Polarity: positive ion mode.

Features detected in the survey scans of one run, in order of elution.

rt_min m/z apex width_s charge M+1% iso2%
3.32 419.091 3.2e1 3 - - -
3.34 141.962 4.3e1 38 - - -
3.34 114.978 1.7e1 2 - - -
3.35 605.145 1.5e1 2 - - -
3.36 731.114 2.3e1 3 - - -
3.37 464.140 2.2e1 5 - - -
3.37 599.111 6.9e1 6 - - -
3.37 581.115 4.6e1 4 - - -
3.37 145.088 1.5e1 4 - - -
3.38 599.121 6.1e1 6 - - -
3.38 114.098 2.2e1 3 - - -
3.39 743.155 3.3e1 4 - - -
3.41 551.877 3.8e1 3 - - -
3.41 158.006 2.8e1 5 - - -
3.42 147.046 5.2e1 3 - - -
3.42 339.094 4.6e1 3 - - -
3.42 130.013 2.4e1 10 - - -
3.45 158.001 2.8e1 16 - - -
3.45 411.099 1.5e1 3 - - -
3.46 128.954 3.9e1 27 - - -
3.50 158.961 7.6e1 18 - - -
3.50 612.119 4.6e1 4 - - -
3.52 339.093 3.1e1 3 - - -
3.52 111.024 2.7e1 27 - - -
3.52 186.955 2.4e1 5 - - -
3.52 371.136 2.3e1 4 - - -
3.53 259.093 1.7e1 4 - - -
3.55 127.079 5.9e1 3 - - -
3.55 703.159 3.9e1 2 - - -
3.55 303.093 1.4e1 3 - - -
3.59 377.163 2.4e1 3 - - -
3.59 694.035 4.3e1 3 - - -
3.59 585.263 3.4e1 4 - - -
3.59 695.022 2.6e1 4 - - -
3.59 111.988 1.6e1 3 - - -
3.60 1215.104 6.4e1 2 - - -
3.60 607.563 6.0e1 3 - - -
3.60 564.103 5.2e1 2 - - -
3.60 680.019 3.6e1 3 - - -
3.60 604.087 2.1e1 4 - - -
3.61 608.071 8.5e1 3 1 33 -
3.61 608.559 4.3e1 3 - - -
3.61 597.098 3.5e1 3 - - -
3.61 427.140 3.4e1 5 - - -
3.63 130.162 3.0e1 3 - - -
3.64 368.090 3.0e1 3 - - -
3.64 437.153 2.6e1 4 - - -
3.64 391.072 1.8e1 3 - - -
3.64 439.155 1.8e1 4 - - -
3.65 158.962 7.4e1 2 - - -
3.65 295.151 5.2e1 2 - - -
3.65 186.957 2.9e1 5 - - -
3.66 727.133 7.5e1 4 - - -
3.66 845.134 2.8e1 3 - - -
3.67 727.147 6.6e1 4 1 38 -
3.67 757.134 1.7e1 5 - - -
3.68 444.187 4.6e1 3 - - -
3.69 147.047 7.4e1 2 - - -
3.70 280.066 3.6e1 3 - - -
3.70 656.140 1.9e1 3 - - -
3.70 102.019 1.8e1 8 - - -
3.71 773.159 5.6e1 3 - - -
3.72 158.964 7.5e1 4 - - -
3.74 128.955 4.6e1 10 - - -
3.74 186.952 2.0e1 4 - - -
3.75 130.970 4.2e1 17 - - -
3.75 141.960 3.9e1 9 - - -
3.75 158.007 3.2e1 5 - - -
3.76 391.179 1.8e1 3 - - -
3.78 634.009 6.6e1 3 - - -
3.79 582.497 6.1e1 2 - - -
3.79 681.022 5.8e1 3 - - -
3.79 608.567 5.3e1 6 - - -
3.79 680.022 5.1e1 6 - - -
3.79 1183.181 4.9e1 4 - - -
3.79 338.532 3.6e1 7 - - -
3.79 1185.164 3.4e1 5 - - -
3.79 1193.181 3.0e1 4 - - -
3.79 675.047 2.4e1 5 - - -
3.79 724.001 2.1e1 4 - - -
3.79 600.075 1.9e1 3 2 74 -
3.79 651.058 1.5e1 3 - - -
3.80 1794.162 4.4e1 4 1 164 -
3.80 1218.077 2.5e1 4 - - -
3.80 610.072 1.8e1 5 - - -
3.80 586.429 1.6e1 5 - - -
3.81 597.101 7.9e1 5 - - -
3.81 581.681 5.5e1 4 - - -
3.81 619.068 3.7e1 5 - - -
3.81 1199.128 1.8e1 3 - - -
3.81 603.087 8.1e1 8 - - -
3.81 614.110 6.9e1 7 - - -
3.81 339.537 1.6e1 4 - - -
3.82 177.053 2.6e1 4 - - -
3.82 925.059 1.7e1 5 - - -
3.83 727.153 6.6e1 3 - - -
3.84 158.003 2.6e1 3 - - -
3.85 564.110 5.1e1 5 - - -
3.85 318.022 2.6e1 6 - - -
3.86 634.017 7.9e1 7 - - -
3.86 1214.110 6.8e1 3 - - -
3.86 407.142 3.4e1 3 - - -
3.86 600.064 3.2e1 3 - - -
3.86 681.020 2.1e1 2 - - -
3.86 158.007 2.0e1 4 - - -
3.87 207.137 5.5e1 3 - - -
3.87 189.120 3.2e1 3 - - -
3.87 1183.135 3.1e1 4 - - -
3.87 599.574 1.5e1 5 - - -
3.88 102.022 1.5e1 5 - - -
3.89 186.951 1.9e1 4 - - -
3.89 328.011 1.7e1 3 - - -
3.90 723.036 6.8e1 2 - - -
3.90 177.055 3.1e1 9 - - -
3.92 545.003 2.9e1 5 - - -
3.92 628.096 2.8e1 3 - - -
3.93 627.109 5.4e1 4 - - -
3.93 634.105 2.9e1 3 - - -
3.93 636.083 2.2e1 4 - - -
3.93 388.338 1.5e1 3 - - -
3.94 448.066 1.5e1 4 - - -
3.97 757.156 7.0e1 3 - - -
3.97 158.962 7.2e1 19 - - -
3.97 325.121 4.9e1 4 - - -
3.97 179.072 2.8e1 6 - - -
3.99 130.969 3.9e1 11 - - -
3.99 158.001 3.5e1 4 - - -
3.99 111.988 1.6e1 6 - - -
4.00 186.953 2.3e1 5 - - -
4.01 111.023 2.5e1 5 - - -
4.02 191.141 3.8e1 3 - - -
4.02 128.955 3.0e1 4 - - -
4.02 130.011 1.6e1 5 - - -
4.03 660.755 2.1e1 3 - - -
4.05 618.016 6.7e1 2 - - -
4.05 665.032 5.9e1 4 - - -
4.05 1748.209 5.4e1 2 - - -
4.05 664.028 4.9e1 4 - - -
4.05 593.075 3.3e1 3 - - -
4.05 310.024 1.6e1 3 - - -
4.06 565.679 6.4e1 4 - - -
4.06 1152.184 4.2e1 3 - - -
4.06 246.185 3.4e1 3 - - -
4.07 927.119 2.5e1 2 - - -
4.08 1297.086 3.7e1 2 - - -
4.08 1294.086 8.3e1 3 - - -
4.08 1407.054 6.9e1 2 - - -
4.08 733.009 2.9e1 4 - - -
4.08 503.163 2.8e1 3 - - -
4.08 433.086 1.9e1 5 - - -
4.09 787.166 8.4e1 2 - - -
4.09 304.152 6.1e1 2 - - -
4.09 293.058 5.9e1 3 - - -
4.10 840.041 2.7e1 3 - - -
4.12 595.111 4.3e1 3 - - -
4.12 401.136 2.1e1 3 - - -
4.13 141.959 3.1e1 4 - - -
4.14 691.586 2.8e1 3 - - -
4.14 461.238 1.5e1 4 - - -
4.15 1182.102 7.4e1 3 - - -
4.15 566.657 5.1e1 2 - - -
4.15 603.068 3.8e1 4 - - -
4.15 700.317 1.4e1 5 - - -
4.16 1184.120 3.6e1 2 - - -
4.16 957.073 2.8e1 3 - - -
4.16 1185.108 2.7e1 3 - - -
4.16 620.025 2.4e1 4 - - -
4.17 303.127 5.2e1 2 - - -
4.17 593.098 4.1e1 5 - - -
4.17 664.024 4.1e1 6 - - -
4.17 588.088 2.8e1 5 - - -
4.18 570.376 1.7e1 4 - - -
4.19 563.172 4.5e1 3 - - -
4.19 159.103 4.9e1 5 - - -
4.19 407.048 1.5e1 2 - - -
4.20 158.008 2.6e1 5 - - -
4.20 1159.206 2.2e1 3 - - -
4.21 158.962 7.3e1 14 - - -
4.22 177.054 5.9e1 3 - - -
4.25 610.219 4.9e1 10 - - -
4.25 111.023 2.7e1 8 - - -
4.25 186.953 2.2e1 9 - - -
4.26 236.407 1.7e1 4 - - -
4.26 625.127 1.6e1 5 - - -
4.27 633.077 4.7e1 4 - - -
4.28 449.087 6.2e1 7 - - -
4.28 598.864 5.1e1 4 - - -
4.28 619.083 4.2e1 3 - - -
4.28 1189.224 3.6e1 2 - - -
4.28 530.019 2.0e1 4 - - -
4.29 529.008 3.9e1 3 - - -
4.30 636.178 4.3e1 4 - - -
4.30 1214.176 2.5e1 3 - - -
4.30 636.195 4.3e1 4 - - -
4.32 787.182 2.5e1 4 - - -
4.33 339.061 5.5e1 6 1 32 -
4.33 482.202 4.1e1 5 - - -
4.33 158.000 3.5e1 3 - - -
4.34 186.958 2.1e1 6 - - -
4.34 130.011 1.7e1 5 - - -
